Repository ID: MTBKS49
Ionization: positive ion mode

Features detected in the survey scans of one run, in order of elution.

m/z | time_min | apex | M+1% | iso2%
757.480 | 13.49 | 3.5e1 | - | -
614.416 | 13.50 | 1.6e2 | - | -
117.961 | 13.50 | 7.4e1 | - | -
617.417 | 13.50 | 6.7e1 | - | -
889.967 | 13.50 | 5.0e1 | 81 | -
883.487 | 13.50 | 3.8e1 | - | -
672.280 | 13.50 | 9.4e1 | - | -
149.934 | 13.50 | 8.7e1 | - | -
889.453 | 13.50 | 7.4e1 | - | -
941.430 | 13.50 | 4.7e1 | - | -
688.275 | 13.50 | 3.9e1 | - | -
561.395 | 13.50 | 3.6e1 | - | -
629.268 | 13.50 | 3.5e1 | - | -
829.462 | 13.51 | 5.3e1 | - | -
472.203 | 13.51 | 5.0e1 | - | -
901.541 | 13.51 | 4.3e1 | - | -
829.479 | 13.52 | 6.8e1 | - | -
906.494 | 13.52 | 6.3e1 | - | -
846.507 | 13.52 | 3.9e1 | - | -
898.429 | 13.53 | 4.6e1 | - | -
997.375 | 13.53 | 4.1e1 | - | -
515.287 | 13.54 | 5.9e1 | - | -
801.473 | 13.54 | 5.8e1 | - | -
381.160 | 13.54 | 4.6e1 | - | -
140.975 | 13.54 | 4.5e1 | - | -
905.486 | 13.55 | 1.0e2 | - | -
600.428 | 13.55 | 8.2e1 | - | -
703.270 | 13.55 | 4.4e1 | - | -
933.412 | 13.55 | 4.3e1 | - | -
662.445 | 13.55 | 3.6e1 | - | -
939.575 | 13.56 | 1.0e2 | - | -
900.542 | 13.56 | 7.6e1 | - | -
864.507 | 13.56 | 6.0e1 | - | -
750.345 | 13.56 | 6.0e1 | - | -
634.417 | 13.56 | 5.8e1 | - | -
761.482 | 13.56 | 4.2e1 | - | -
391.279 | 13.56 | 3.4e1 | - | -
515.356 | 13.56 | 1.2e2 | - | -
281.067 | 13.56 | 1.2e2 | - | -
608.265 | 13.56 | 1.0e2 | - | -
816.429 | 13.56 | 7.3e1 | - | -
721.876 | 13.56 | 7.1e1 | 59 | -
487.319 | 13.56 | 5.8e1 | - | -
789.324 | 13.56 | 4.1e1 | - | -
629.258 | 13.56 | 3.6e1 | - | -
699.416 | 13.56 | 3.4e1 | - | -
376.165 | 13.57 | 1.5e2 | 30 | -
675.413 | 13.57 | 1.3e2 | 50 | -
816.413 | 13.57 | 7.8e1 | 75 | -
177.054 | 13.57 | 6.8e1 | - | -
739.490 | 13.57 | 5.3e1 | - | -
895.260 | 13.57 | 5.0e1 | 75 | -
995.369 | 13.57 | 4.3e1 | - | -
704.453 | 13.57 | 4.2e1 | - | -
749.343 | 13.58 | 9.2e1 | - | -
940.595 | 13.58 | 6.2e1 | - | -
281.177 | 13.58 | 4.8e1 | - | -
688.287 | 13.58 | 4.5e1 | - | -
618.421 | 13.58 | 4.2e1 | - | -
786.323 | 13.58 | 3.6e1 | - | -
724.460 | 13.59 | 1.5e2 | - | -
375.668 | 13.59 | 1.2e2 | - | -
906.484 | 13.59 | 6.1e1 | - | -
677.445 | 13.59 | 5.8e1 | - | -
641.287 | 13.60 | 1.0e2 | - | -
817.426 | 13.60 | 8.5e1 | - | -
717.406 | 13.60 | 7.4e1 | - | -
376.667 | 13.60 | 6.8e1 | 68 | -
732.390 | 13.60 | 6.2e1 | - | -
742.350 | 13.60 | 4.4e1 | - | -
798.368 | 13.60 | 4.3e1 | - | -
707.304 | 13.60 | 3.7e1 | - | -
926.579 | 13.60 | 3.5e1 | - | -
383.255 | 13.60 | 3.5e1 | - | -
710.449 | 13.61 | 1.5e2 | 42 | -
870.560 | 13.61 | 1.5e2 | 60 | -
858.540 | 13.61 | 1.4e2 | - | -
794.926 | 13.61 | 8.9e1 | 72 | 24
581.408 | 13.61 | 5.6e1 | - | -
803.492 | 13.61 | 4.4e1 | - | -
882.440 | 13.61 | 3.4e1 | - | -
895.434 | 13.61 | 1.1e2 | - | -
865.485 | 13.61 | 7.6e1 | - | -
867.457 | 13.61 | 5.9e1 | 88 | -
906.500 | 13.61 | 5.5e1 | - | -
889.962 | 13.61 | 3.7e1 | - | -
722.882 | 13.61 | 3.5e1 | - | -
281.064 | 13.62 | 1.1e2 | - | -
738.483 | 13.62 | 9.7e1 | - | -
243.883 | 13.62 | 7.8e1 | - | -
725.457 | 13.62 | 7.5e1 | - | -
139.988 | 13.62 | 6.2e1 | - | -
606.256 | 13.62 | 5.9e1 | - | -
751.337 | 13.62 | 5.5e1 | 52 | -
803.470 | 13.62 | 4.8e1 | 72 | -
186.982 | 13.62 | 4.5e1 | - | -
757.461 | 13.62 | 4.1e1 | - | -
826.522 | 13.62 | 3.5e1 | - | -
625.442 | 13.62 | 3.4e1 | - | -
785.323 | 13.63 | 6.8e1 | - | -
879.471 | 13.63 | 6.0e1 | - | -
630.446 | 13.63 | 4.8e1 | - | -
759.455 | 13.63 | 4.0e1 | - | -
446.714 | 13.63 | 3.9e1 | - | -
896.284 | 13.63 | 3.9e1 | - | -
888.441 | 13.63 | 3.9e1 | - | -
867.972 | 13.63 | 3.8e1 | - | -
561.407 | 13.63 | 3.5e1 | - | -
847.494 | 13.64 | 1.2e2 | 53 | -
939.583 | 13.64 | 1.1e2 | - | -
441.205 | 13.64 | 8.1e1 | 51 | -
543.366 | 13.64 | 7.7e1 | - | -
860.472 | 13.64 | 5.1e1 | - | -
901.534 | 13.64 | 4.9e1 | - | -
759.468 | 13.64 | 4.5e1 | - | -
997.357 | 13.64 | 3.8e1 | - | -
653.265 | 13.64 | 3.6e1 | - | -
847.479 | 13.65 | 1.2e2 | 52 | -
703.444 | 13.65 | 6.3e1 | - | -
931.411 | 13.65 | 5.6e1 | - | -
843.519 | 13.65 | 4.8e1 | - | -
609.275 | 13.65 | 4.8e1 | - | -
533.369 | 13.65 | 4.7e1 | - | -
472.203 | 13.65 | 4.4e1 | - | -
897.270 | 13.65 | 4.4e1 | - | -
891.435 | 13.65 | 4.2e1 | - | -
985.422 | 13.65 | 4.0e1 | - | -
245.882 | 13.65 | 4.0e1 | - | -
807.491 | 13.65 | 3.7e1 | - | -
141.980 | 13.65 | 3.5e1 | - | -
796.525 | 13.65 | 3.5e1 | - | -
858.526 | 13.66 | 1.5e2 | - | -
831.486 | 13.66 | 6.7e1 | 61 | -
674.468 | 13.66 | 5.6e1 | - | -
442.205 | 13.66 | 4.8e1 | - | -
688.288 | 13.66 | 4.3e1 | - | -
643.449 | 13.66 | 4.1e1 | - | -
731.381 | 13.67 | 1.4e2 | - | -
842.529 | 13.67 | 8.8e1 | - | -
515.365 | 13.67 | 8.7e1 | - | -
673.472 | 13.67 | 7.4e1 | - | -
785.474 | 13.67 | 3.8e1 | - | -
623.424 | 13.67 | 6.9e1 | - | -
793.477 | 13.67 | 6.0e1 | - | -
443.219 | 13.67 | 4.7e1 | - | -
906.486 | 13.67 | 4.7e1 | 63 | -
624.437 | 13.67 | 4.4e1 | - | -
717.417 | 13.68 | 7.7e1 | - | -
447.221 | 13.68 | 6.7e1 | - | -
787.331 | 13.68 | 5.6e1 | - | -
623.286 | 13.68 | 3.6e1 | - | -
381.155 | 13.68 | 3.4e1 | - | -
641.441 | 13.69 | 1.5e2 | - | -
446.717 | 13.69 | 4.4e1 | - | -
281.067 | 13.70 | 1.1e2 | - | -
721.382 | 13.70 | 1.0e2 | - | -
407.241 | 13.70 | 4.1e1 | - | -
658.289 | 13.71 | 8.1e1 | - | -
663.443 | 13.71 | 4.9e1 | - | -
801.489 | 13.71 | 4.6e1 | - | -
245.879 | 13.71 | 3.9e1 | - | -
470.283 | 13.72 | 9.3e1 | - | -
138.979 | 13.72 | 8.8e1 | - | -
705.274 | 13.72 | 7.5e1 | 52 | -
793.462 | 13.72 | 7.2e1 | - | -
895.277 | 13.72 | 6.5e1 | - | -
487.312 | 13.72 | 6.3e1 | - | -
792.424 | 13.72 | 3.5e1 | - | -
687.288 | 13.72 | 7.4e1 | - | -
732.380 | 13.72 | 6.8e1 | - | -
796.359 | 13.72 | 5.8e1 | - | -
663.432 | 13.72 | 4.9e1 | - | -
281.174 | 13.72 | 4.3e1 | - | -
441.710 | 13.72 | 3.9e1 | - | -
847.484 | 13.73 | 1.1e2 | - | -
443.225 | 13.73 | 4.9e1 | - | -
673.461 | 13.74 | 8.2e1 | - | -
637.276 | 13.74 | 5.6e1 | - | -
595.257 | 13.74 | 5.6e1 | - | -
699.430 | 13.74 | 3.7e1 | - | -
721.371 | 13.75 | 9.3e1 | - | -
717.410 | 13.75 | 8.2e1 | - | -
621.277 | 13.75 | 5.0e1 | - | -
853.546 | 13.75 | 3.9e1 | - | -
677.418 | 13.75 | 3.5e1 | - | -
857.507 | 13.76 | 1.3e2 | - | -
862.491 | 13.76 | 4.7e1 | - | -
897.280 | 13.76 | 4.0e1 | - | -
441.704 | 13.76 | 3.8e1 | - | -
511.281 | 13.76 | 3.7e1 | - | -
446.214 | 13.77 | 8.8e1 | - | -
749.350 | 13.77 | 7.5e1 | - | -
642.457 | 13.77 | 6.1e1 | - | -
442.207 | 13.77 | 4.7e1 | - | -
859.497 | 13.77 | 3.6e1 | - | -
653.268 | 13.77 | 3.5e1 | - | -
694.417 | 13.78 | 7.4e1 | - | -
863.471 | 13.78 | 4.0e1 | - | -
637.265 | 13.78 | 5.0e1 | - | -
487.324 | 13.78 | 4.3e1 | - | -
223.988 | 13.78 | 3.5e1 | - | -
712.451 | 13.78 | 3.5e1 | - | -
280.262 | 13.81 | 8.9e1 | - | -
689.287 | 13.81 | 7.7e1 | - | -
655.451 | 13.81 | 5.0e1 | - | -
614.406 | 13.82 | 4.4e1 | - | -
101.966 | 13.82 | 4.4e1 | - | -
647.415 | 13.82 | 4.2e1 | - | -
501.356 | 13.82 | 3.9e1 | - | -
807.487 | 13.82 | 3.7e1 | - | -
181.121 | 13.83 | 3.6e1 | - | -
673.293 | 13.83 | 8.1e1 | - | -
623.430 | 13.83 | 7.8e1 | - | -
631.399 | 13.83 | 6.8e1 | - | -
752.520 | 13.83 | 6.1e1 | - | -
852.538 | 13.83 | 5.3e1 | - | -
753.280 | 13.83 | 3.8e1 | - | -
650.414 | 13.83 | 3.8e1 | - | -
619.432 | 13.83 | 3.7e1 | - | -
243.885 | 13.84 | 8.4e1 | - | -
687.292 | 13.84 | 6.4e1 | - | -
796.534 | 13.84 | 3.9e1 | - | -
497.303 | 13.85 | 6.4e1 | - | -
631.411 | 13.87 | 7.8e1 | - | -
703.286 | 13.87 | 6.0e1 | - | -
618.423 | 13.88 | 8.8e1 | - | -
415.196 | 13.88 | 3.7e1 | - | -
795.355 | 13.89 | 5.3e1 | - | -
797.339 | 13.89 | 3.6e1 | - | -
787.507 | 13.89 | 3.5e1 | - | -
632.406 | 13.89 | 6.7e1 | - | -
573.396 | 13.89 | 5.9e1 | - | -
397.187 | 13.89 | 5.2e1 | - | -
621.273 | 13.89 | 5.1e1 | - | -
375.666 | 13.89 | 3.9e1 | - | -
529.382 | 13.89 | 3.9e1 | - | -
515.357 | 13.89 | 3.7e1 | - | -
826.529 | 13.89 | 3.5e1 | - | -
731.394 | 13.90 | 7.0e1 | - | -
795.370 | 13.90 | 6.3e1 | - | -
672.423 | 13.90 | 5.4e1 | - | -
688.302 | 13.90 | 4.6e1 | - | -
753.513 | 13.91 | 4.8e1 | - | -
635.415 | 13.91 | 4.6e1 | - | -
813.528 | 13.92 | 6.9e1 | - | -
755.474 | 13.92 | 4.3e1 | - | -
557.385 | 13.93 | 1.3e2 | 37 | -
627.465 | 13.93 | 1.2e2 | - | -
776.435 | 13.93 | 4.1e1 | - | -
614.483 | 13.93 | 4.0e1 | - | -
140.995 | 13.93 | 3.8e1 | - | -
881.431 | 13.93 | 3.7e1 | - | -
671.295 | 13.94 | 1.4e2 | - | -
754.477 | 13.94 | 7.7e1 | 64 | -
689.301 | 13.94 | 6.7e1 | - | -
397.180 | 13.94 | 5.2e1 | - | -
675.400 | 13.94 | 4.3e1 | - | -
719.432 | 13.94 | 4.0e1 | - | -
739.495 | 13.94 | 3.5e1 | - | -
703.305 | 13.95 | 6.6e1 | - | -
669.283 | 13.95 | 4.8e1 | - | -
806.528 | 13.95 | 3.9e1 | - | -
860.509 | 13.95 | 3.8e1 | - | -
503.345 | 13.95 | 3.8e1 | - | -
533.367 | 13.95 | 3.7e1 | - | -
657.465 | 13.96 | 6.9e1 | - | -
775.427 | 13.96 | 6.0e1 | - | -
673.447 | 13.97 | 6.3e1 | - | -
487.337 | 13.97 | 5.5e1 | - | -
648.406 | 13.97 | 3.7e1 | - | -
655.282 | 13.98 | 1.4e2 | - | -
859.510 | 13.98 | 8.4e1 | - | -
687.297 | 13.98 | 7.2e1 | - | -
891.482 | 13.98 | 7.0e1 | - | -
843.473 | 13.98 | 6.6e1 | - | -
898.597 | 13.98 | 4.4e1 | - | -
391.281 | 13.98 | 3.5e1 | - | -
876.519 | 13.99 | 1.3e2 | - | -
754.483 | 13.99 | 8.1e1 | - | -
670.295 | 13.99 | 8.0e1 | - | -
731.387 | 13.99 | 7.9e1 | 51 | -
665.415 | 13.99 | 6.9e1 | - | -
659.349 | 13.99 | 5.4e1 | - | -
658.488 | 13.99 | 5.3e1 | - | -
807.433 | 13.99 | 5.2e1 | - | -
772.413 | 13.99 | 4.8e1 | - | -
641.442 | 13.99 | 3.7e1 | - | -
861.505 | 13.99 | 3.6e1 | - | -
796.520 | 14.00 | 1.2e2 | - | -
184.987 | 14.00 | 7.3e1 | - | -
645.417 | 14.00 | 6.6e1 | - | -
598.410 | 14.00 | 4.9e1 | - | -
991.553 | 14.00 | 4.8e1 | - | -
763.496 | 14.00 | 3.7e1 | - | -
693.415 | 14.00 | 8.8e1 | - | -
575.399 | 14.00 | 8.2e1 | - | -
816.449 | 14.00 | 7.6e1 | - | -
656.281 | 14.00 | 7.2e1 | - | -
672.290 | 14.00 | 6.8e1 | - | -
665.407 | 14.00 | 6.5e1 | - | -
775.411 | 14.00 | 5.9e1 | - | -
719.441 | 14.00 | 4.4e1 | - | -
757.475 | 14.00 | 4.1e1 | - | -
640.292 | 14.01 | 9.3e1 | - | -
514.365 | 14.01 | 6.4e1 | - | -
725.456 | 14.01 | 6.1e1 | - | -
613.404 | 14.01 | 4.6e1 | - | -
619.422 | 14.01 | 4.4e1 | - | -
782.496 | 14.01 | 3.8e1 | - | -
839.493 | 14.01 | 3.6e1 | - | -
870.561 | 14.02 | 1.3e2 | 48 | -
806.509 | 14.02 | 5.0e1 | - | -
845.467 | 14.02 | 4.7e1 | - | -
959.575 | 14.02 | 4.6e1 | - | -
771.500 | 14.02 | 4.6e1 | - | -
923.527 | 14.02 | 3.6e1 | - | -
732.568 | 14.02 | 3.6e1 | - | -
445.185 | 14.02 | 3.4e1 | - | -
738.493 | 14.03 | 7.3e1 | - | -
663.415 | 14.03 | 7.1e1 | - | -
805.505 | 14.03 | 5.9e1 | - | -
444.195 | 14.03 | 5.6e1 | - | -
905.504 | 14.03 | 4.9e1 | - | -
892.483 | 14.03 | 4.0e1 | 76 | -
1009.556 | 14.03 | 3.6e1 | - | -
644.452 | 14.03 | 3.6e1 | - | -
752.492 | 14.04 | 9.6e1 | 60 | -
280.244 | 14.04 | 8.2e1 | - | -
803.490 | 14.04 | 7.2e1 | 42 | -
490.228 | 14.04 | 5.0e1 | 53 | -
860.525 | 14.04 | 4.3e1 | - | -
335.261 | 14.04 | 3.7e1 | - | -
491.224 | 14.04 | 3.5e1 | - | -
884.581 | 14.05 | 4.8e1 | - | -
800.490 | 14.05 | 4.8e1 | - | -
445.193 | 14.05 | 4.3e1 | - | -
737.335 | 14.05 | 6.9e1 | - | -
625.441 | 14.05 | 6.9e1 | - | -
623.281 | 14.05 | 5.5e1 | - | -
845.454 | 14.05 | 5.2e1 | - | -
514.742 | 14.05 | 3.7e1 | - | -
784.480 | 14.05 | 3.6e1 | - | -
790.510 | 14.05 | 3.5e1 | - | -
791.416 | 14.06 | 7.8e1 | - | -
958.582 | 14.06 | 6.4e1 | - | -
499.230 | 14.06 | 4.7e1 | - | -
776.422 | 14.06 | 3.6e1 | - | -
713.453 | 14.06 | 3.5e1 | - | -
786.467 | 14.07 | 8.1e1 | - | -
367.138 | 14.07 | 5.8e1 | - | -
857.530 | 14.07 | 4.7e1 | - | -
629.452 | 14.07 | 4.4e1 | - | -
349.146 | 14.07 | 3.8e1 | - | -
777.477 | 14.08 | 1.6e2 | - | -
462.329 | 14.08 | 9.3e1 | - | -
737.348 | 14.08 | 8.8e1 | - | -
963.538 | 14.08 | 7.5e1 | 59 | -
417.197 | 14.08 | 5.8e1 | 47 | -
800.473 | 14.08 | 4.9e1 | - | -
512.240 | 14.08 | 4.2e1 | - | -
352.321 | 14.08 | 4.2e1 | - | -
732.550 | 14.08 | 4.1e1 | - | -
760.465 | 14.09 | 1.0e2 | - | -
895.556 | 14.09 | 7.8e1 | - | -
896.538 | 14.09 | 6.1e1 | - | -
880.559 | 14.09 | 6.0e1 | - | -
650.419 | 14.09 | 4.5e1 | - | -
824.948 | 14.09 | 4.4e1 | - | -
828.525 | 14.09 | 4.1e1 | - | -
815.464 | 14.10 | 1.5e2 | 68 | -
810.531 | 14.10 | 1.3e2 | 67 | -
609.449 | 14.10 | 1.1e2 | - | -
606.373 | 14.10 | 1.1e2 | - | -
807.451 | 14.10 | 7.7e1 | 50 | -
895.539 | 14.10 | 6.3e1 | - | -
910.989 | 14.10 | 6.0e1 | - | -
625.437 | 14.10 | 5.9e1 | 52 | -
731.402 | 14.10 | 5.8e1 | - | -
825.428 | 14.10 | 5.7e1 | - | -
919.484 | 14.10 | 5.5e1 | 59 | -
669.288 | 14.10 | 5.4e1 | - | -
785.500 | 14.10 | 5.0e1 | - | -
399.308 | 14.10 | 4.7e1 | - | -
517.363 | 14.10 | 4.1e1 | - | -
145.955 | 14.10 | 3.6e1 | - | -
622.279 | 14.10 | 3.6e1 | - | -
771.496 | 14.11 | 8.2e1 | - | -
335.153 | 14.11 | 7.4e1 | - | -
799.470 | 14.11 | 6.7e1 | - | -
789.495 | 14.11 | 6.6e1 | - | -
712.461 | 14.11 | 5.7e1 | - | -
753.488 | 14.11 | 4.6e1 | - | -
555.365 | 14.11 | 4.2e1 | - | -
717.423 | 14.11 | 4.2e1 | - | -
727.458 | 14.11 | 3.5e1 | - | -
1008.566 | 14.11 | 1.0e2 | - | -
489.354 | 14.11 | 9.9e1 | 43 | -
628.470 | 14.11 | 9.7e1 | - | -
823.449 | 14.11 | 9.0e1 | 86 | -
879.549 | 14.11 | 7.5e1 | - | -
